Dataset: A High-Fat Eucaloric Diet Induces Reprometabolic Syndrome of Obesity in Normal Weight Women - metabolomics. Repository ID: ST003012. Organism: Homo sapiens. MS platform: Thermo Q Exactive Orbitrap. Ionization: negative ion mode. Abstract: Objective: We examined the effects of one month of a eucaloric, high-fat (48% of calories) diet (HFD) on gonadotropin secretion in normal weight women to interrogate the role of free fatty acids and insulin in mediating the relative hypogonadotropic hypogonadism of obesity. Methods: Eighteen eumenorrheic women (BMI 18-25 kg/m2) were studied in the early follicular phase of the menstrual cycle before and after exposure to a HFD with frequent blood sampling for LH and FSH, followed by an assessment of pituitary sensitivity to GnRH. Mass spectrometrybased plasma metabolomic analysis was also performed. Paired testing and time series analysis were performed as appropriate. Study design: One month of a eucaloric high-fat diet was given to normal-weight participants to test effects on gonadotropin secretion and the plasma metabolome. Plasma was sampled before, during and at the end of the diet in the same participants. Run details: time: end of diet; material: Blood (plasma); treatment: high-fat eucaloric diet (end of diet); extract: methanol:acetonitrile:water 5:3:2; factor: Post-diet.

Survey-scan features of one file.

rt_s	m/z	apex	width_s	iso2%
102	168.951	1.2e5	8	-
102	128.979	8.3e4	11	-
102	216.898	6.5e4	4	-
102	302.912	6.1e4	8	-
102	118.929	4.7e4	4	-
102	160.948	4.5e4	4	-
102	180.939	4.4e4	5	-
102	290.891	4.0e4	4	-
102	252.896	2.6e4	3	-
102	132.029	2.4e4	5	-
102	179.941	2.2e4	3	-
102	142.025	2.1e4	3	-
102	370.899	1.9e4	3	-
102	182.910	1.9e4	2	-
102	238.877	1.8e4	2	-
102	268.870	1.7e4	2	-
102	256.920	1.1e5	9	-
102	294.875	3.1e4	3	-
102	194.936	2.1e4	2	-
103	234.924	1.9e5	9	-
103	76.987	1.4e5	14	-
103	261.135	9.8e4	2	-
103	257.066	6.2e4	7	-
103	222.903	5.7e4	5	-
103	246.929	3.9e4	6	-
103	274.917	3.6e4	6	-
103	155.070	1.4e4	2	-
103	188.071	3.3e5	2	-
103	159.102	1.0e5	2	-
103	206.929	8.8e4	8	-
103	229.144	8.0e4	5	-
103	268.912	2.9e4	4	-
103	171.102	3.3e5	4	-
103	134.046	2.1e5	2	-
103	200.923	1.6e5	8	-
103	232.059	1.4e5	2	-
103	166.936	4.7e4	7	-
103	324.907	2.7e4	3	-
103	130.086	2.5e4	3	-
104	214.145	2.1e5	2	-
104	101.034	1.1e5	12	-
104	150.946	8.6e4	7	-
104	141.029	6.9e4	6	-
104	96.019	4.6e4	6	-
104	96.959	4.1e4	3	-
104	73.039	4.1e4	16	-
104	128.045	3.4e4	10	-
104	97.003	3.4e4	6	-
104	104.952	2.8e4	4	-
104	157.086	3.0e5	2	-
104	178.066	1.0e5	2	-
104	110.023	9.1e4	13	-
104	127.112	8.2e4	2	-
104	169.086	7.9e4	2	-
104	155.045	7.6e4	6	-
104	219.077	3.7e4	2	-
104	213.113	2.7e4	3	-
104	144.029	2.1e4	4	-
105	95.024	3.8e5	10	-
105	107.024	3.3e5	6	-
105	225.064	3.0e5	2	-
105	287.044	2.0e5	2	-
105	299.071	2.0e5	2	-
105	243.160	1.8e5	3	-
105	241.038	1.4e5	2	-
105	93.008	1.2e5	8	-
105	129.029	1.1e5	16	-
105	309.026	8.4e4	2	-
105	293.052	8.3e4	2	-
105	315.182	6.6e4	2	-
105	116.049	6.3e4	2	-
105	211.134	5.0e4	5	-
105	164.071	4.8e4	2	-
105	278.901	4.1e4	7	-
105	85.039	4.1e4	7	-
105	339.058	3.9e4	2	-
105	170.056	3.7e4	6	-
105	156.040	3.7e4	5	-
105	66.008	3.6e4	5	-
105	301.060	3.4e4	2	-
105	177.967	3.3e4	6	-
105	215.129	3.2e4	2	-
105	94.003	3.2e4	5	-
105	180.041	3.1e4	5	-
105	167.057	3.1e4	4	-
105	140.034	2.8e4	8	-
105	209.068	2.6e4	4	-
105	145.097	3.1e5	12	-
105	125.034	3.0e5	10	-
105	111.019	2.3e5	7	-
105	228.160	2.3e5	2	-
105	121.039	2.1e5	8	-
105	241.145	2.1e5	4	-
105	131.081	1.9e5	9	-
105	108.019	1.9e5	10	-
105	140.045	1.7e5	8	-
105	152.046	1.5e5	5	-
105	311.666	1.4e5	2	-
105	87.019	1.3e5	23	-
105	154.061	1.2e5	10	-
105	139.050	1.2e5	8	-
105	166.061	1.2e5	7	-
105	159.113	1.1e5	8	-
105	100.003	1.1e5	23	-
105	143.045	1.1e5	15	-
105	98.035	1.1e5	5	-
105	126.030	9.8e4	6	-
105	185.074	9.7e4	2	-
105	210.913	9.2e4	8	-
105	247.137	9.0e4	2	-
105	150.030	7.9e4	10	-
105	94.028	6.7e4	8	-
105	227.129	6.6e4	4	-
105	120.019	6.2e4	6	-
105	112.050	6.0e4	9	-
105	135.030	5.6e4	5	-
105	235.974	5.2e4	9	-
105	84.019	4.9e4	6	-
105	235.064	4.7e4	3	-
105	183.102	4.7e4	4	-
105	176.046	4.6e4	5	-
105	94.040	4.6e4	3	-
105	221.958	4.5e4	7	-
105	182.056	4.4e4	6	-
105	234.976	4.2e4	10	-
105	98.043	4.0e4	8	-
105	69.016	3.8e4	6	-
105	168.041	3.8e4	6	-
105	90.008	3.6e4	6	-
105	181.072	3.6e4	4	-
105	214.939	3.4e4	5	-
105	93.027	3.2e4	4	-
105	155.107	3.0e4	3	-
105	109.003	3.0e4	7	-
105	167.045	3.0e4	4	-
105	83.032	2.9e4	4	-
105	283.155	2.9e4	2	-
105	87.027	2.6e4	5	-
105	263.628	3.8e5	2	-
105	179.057	3.6e5	2	-
105	119.024	1.2e5	5	-
105	241.092	1.1e5	8	-
105	138.030	1.0e5	6	-
105	160.051	8.8e4	9	-
105	191.057	5.0e4	8	-
105	239.129	4.5e4	2	-
105	79.029	4.5e4	9	-
105	149.035	3.9e4	5	-
105	165.041	3.7e4	7	-
105	139.014	2.8e4	6	-
105	83.026	2.8e4	6	-
106	171.048	2.3e5	5	31
106	383.154	1.7e5	2	-
106	141.127	1.3e5	2	-
106	141.091	1.2e5	5	-
106	161.046	9.1e4	8	-
106	133.040	9.0e4	7	-
106	201.113	7.8e4	3	-
106	279.015	7.4e4	2	-
106	272.884	7.2e4	4	-
106	174.067	5.5e4	6	-
106	232.925	5.5e4	12	-
106	249.080	3.8e4	3	-
106	257.925	3.6e4	5	-
106	216.918	3.4e4	5	-
106	190.062	3.0e4	3	-
106	160.938	3.0e4	6	-
106	152.977	2.7e5	10	-
106	174.954	1.4e5	8	-
106	261.153	1.2e5	2	-
106	112.039	9.7e4	12	-
106	116.923	7.5e4	3	-
106	263.129	5.9e4	1	-
106	151.062	5.6e4	8	-
106	243.909	5.5e4	6	-
106	198.965	4.4e4	5	-
106	158.126	4.2e4	3	-
106	169.123	3.6e4	3	-
106	214.073	3.4e4	2	-
106	206.944	3.3e4	5	-
106	262.928	3.1e4	4	-
106	115.029	3.0e4	4	-
106	207.942	3.0e4	7	-
106	217.073	2.9e4	2	-
106	188.057	2.8e4	2	-
107	255.631	2.6e5	2	-
107	413.201	2.0e5	2	-
107	95.979	1.9e5	9	-
107	240.945	1.8e5	8	-
107	240.161	8.1e4	3	-
107	237.062	7.3e4	3	-
107	169.061	7.1e4	8	-
107	137.046	6.6e4	5	-
107	204.913	6.2e4	7	-
107	96.968	6.1e4	9	-
107	299.062	5.7e4	6	-
107	168.077	5.5e4	7	-
107	178.902	5.4e4	5	-
107	150.961	5.0e4	6	-
107	135.894	4.5e4	3	-
107	195.085	4.5e4	5	-
107	156.066	4.2e4	7	-
107	197.118	3.7e4	3	-
107	96.983	3.7e4	7	-
107	253.145	3.6e4	3	-
107	188.939	3.4e4	6	-
107	132.019	3.2e4	5	-
107	207.088	3.2e4	5	-
107	162.030	3.0e4	5	-
107	200.945	3.0e4	2	-
107	126.904	2.7e4	6	-
107	184.949	1.7e5	7	-
107	100.984	1.7e5	7	-
107	173.957	1.6e5	9	-
107	155.143	1.6e5	2	-
107	244.908	1.4e5	2	-
107	246.905	1.2e5	1	-
107	275.169	1.1e5	2	-
107	156.954	9.2e4	6	-
107	319.195	8.0e4	2	-
107	283.192	8.0e4	2	-
107	125.071	7.7e4	5	-
107	253.057	7.2e4	3	-
107	251.096	7.2e4	1	-
107	152.938	6.2e4	7	-
107	164.964	6.2e4	8	-
107	202.073	5.7e4	7	-
107	222.872	5.6e4	8	-
107	313.079	4.5e4	2	-
107	114.055	3.3e4	1	-
107	168.972	3.0e4	3	-
107	259.155	2.9e4	2	-
107	176.983	2.7e5	9	-
107	199.133	2.7e5	6	-
107	194.940	1.3e5	6	-
107	190.954	1.1e5	7	-
107	465.250	9.5e4	2	-
107	257.176	7.5e4	5	-
107	116.961	7.0e4	8	-
107	235.046	6.4e4	3	-
107	232.979	6.2e4	8	-
107	183.138	4.7e4	3	-
107	200.104	3.3e4	1	-
108	165.091	3.6e5	2	-
108	156.920	1.2e5	6	-
108	142.982	4.2e4	9	-
108	192.082	4.0e4	3	-
108	269.176	4.0e4	4	-
108	197.030	3.6e4	1	-
108	121.059	2.7e4	3	-
108	279.128	2.6e4	1	-
108	507.224	3.0e5	3	-
108	76.969	2.8e5	6	-
108	397.206	2.7e5	2	-
108	253.108	2.3e5	3	-
108	154.946	2.1e5	9	-
108	227.041	1.9e5	3	-
108	218.950	1.7e5	9	-
108	169.159	1.6e5	2	-
108	213.025	1.5e5	3	-
108	282.208	1.5e5	2	-
108	215.165	1.4e5	2	-
108	96.976	1.4e5	8	-
108	138.909	1.4e5	7	-
108	167.019	1.4e5	4	-
108	159.084	1.4e5	3	-
108	269.132	1.2e5	2	-
108	289.185	1.0e5	2	-
108	206.897	9.9e4	10	-
108	163.967	8.2e4	8	-
108	249.153	8.0e4	2	-
108	347.226	7.9e4	1	-
108	254.961	7.8e4	7	-
108	148.039	7.5e4	2	-
108	230.955	6.5e4	8	-
108	141.985	6.4e4	18	-
108	255.073	5.0e4	2	-
108	197.154	4.8e4	3	-
108	232.966	4.2e4	7	-
108	194.876	4.2e4	6	-
108	154.883	3.6e4	7	-
108	235.101	2.0e5	5	-
108	227.165	1.4e5	3	-
108	221.085	1.3e5	5	-
108	343.995	1.1e5	14	-
108	157.061	7.2e4	11	-
108	81.044	6.7e4	9	-
108	67.029	6.2e4	12	-
108	190.073	5.7e4	6	-
108	178.962	5.6e4	6	-
108	99.007	4.3e4	7	-
108	211.170	4.3e4	2	-
108	153.030	4.1e4	10	-
108	144.045	3.7e4	2	-
108	529.206	3.2e4	1	-
109	448.308	1.2e5	2	-
109	395.190	8.6e4	2	-
109	219.088	5.4e4	4	-
109	172.062	4.7e4	7	-
109	117.045	4.1e4	6	-
109	145.032	3.4e4	5	-
109	156.056	3.3e4	5	-
109	235.083	3.0e4	2	-
109	327.164	2.8e4	2	-
109	447.135	1.8e5	2	-
109	229.181	1.4e5	3	-
109	197.191	9.2e4	2	-
109	412.967	8.2e4	1	-
109	303.200	8.0e4	2	-
109	122.024	6.3e4	7	-
109	301.078	4.7e4	5	-
109	156.004	4.1e4	8	-
109	277.145	3.2e4	1	-
109	157.068	3.3e5	5	-
109	237.116	1.4e5	4	-
109	161.063	1.3e5	5	-
109	217.062	5.5e4	2	-
109	193.090	5.4e4	6	-
109	172.040	5.0e4	3	-
109	327.218	3.6e4	2	-
109	150.001	3.6e4	3	-
109	183.067	3.3e4	4	-
110	241.057	1.3e5	3	-
110	624.316	7.0e4	3	-
110	164.082	6.2e4	9	-
110	107.037	6.0e4	7	-
110	205.073	5.9e4	8	-
110	119.060	5.2e4	5	-
110	142.040	5.0e4	7	-
110	180.077	4.6e4	6	-
110	92.032	3.4e4	7	-
110	180.033	2.9e4	3	-
110	89.023	3.8e5	21	-
110	87.007	2.7e5	20	-
110	101.023	2.0e5	21	-
110	277.034	1.3e5	4	-
110	85.028	8.5e4	23	-
110	211.206	7.2e4	2	-
110	190.050	7.2e4	2	-
110	287.063	6.1e4	2	-
110	141.055	5.3e4	7	-
110	111.044	4.8e4	6	-
110	137.023	4.4e4	5	-
110	160.062	4.4e4	3	-
110	101.932	3.8e4	5	-
110	92.973	3.8e4	2	-
110	117.931	3.8e4	2	-
110	177.095	2.3e5	4	-
110	216.853	1.4e5	7	-
110	118.917	1.1e5	5	-
110	243.197	1.0e5	4	-
110	241.181	9.9e4	6	-
110	183.175	9.9e4	4	-
110	156.000	9.1e4	19	-
110	113.023	7.1e4	20	-
110	132.899	5.3e4	3	-
110	162.055	5.2e4	3	-
110	216.089	4.6e4	6	-
111	195.905	1.8e5	8	-
111	434.991	1.4e5	4	-
111	255.196	7.9e4	4	-
111	196.901	6.7e4	9	-
111	187.097	3.6e4	8	-
111	135.970	3.5e5	11	-
111	91.002	3.1e5	16	-
111	128.034	2.2e5	22	-
111	329.047	1.6e5	5	-
111	116.933	1.3e5	16	-
111	262.059	8.7e4	5	-
111	431.048	7.4e4	3	-
111	256.847	6.1e4	6	-
111	158.071	6.0e4	5	-
111	99.044	5.7e4	8	-
111	321.027	3.9e5	4	-
111	223.101	3.2e5	4	-
111	353.032	3.0e5	4	-
111	194.988	2.2e5	5	-
111	118.931	2.1e5	14	-
111	184.915	2.0e5	7	-
111	163.079	1.8e5	4	-
111	116.923	1.8e5	4	-
111	93.000	1.7e5	8	-
111	209.085	1.4e5	4	-
111	423.028	1.4e5	4	-
111	348.001	1.3e5	9	-
111	143.070	1.2e5	28	-
111	116.931	1.2e5	11	-
111	278.051	1.1e5	4	-
111	162.019	1.0e5	5	-
111	132.922	1.0e5	4	-
111	389.015	9.4e4	3	-
111	102.955	9.0e4	14	-
111	297.037	8.9e4	5	-
111	391.027	7.9e4	6	-
111	225.222	6.7e4	3	-
111	317.216	6.4e4	2	-
111	399.004	5.9e4	2	-
111	80.024	5.7e4	10	-
111	131.070	5.0e4	8	-
111	173.496	4.4e4	5	-
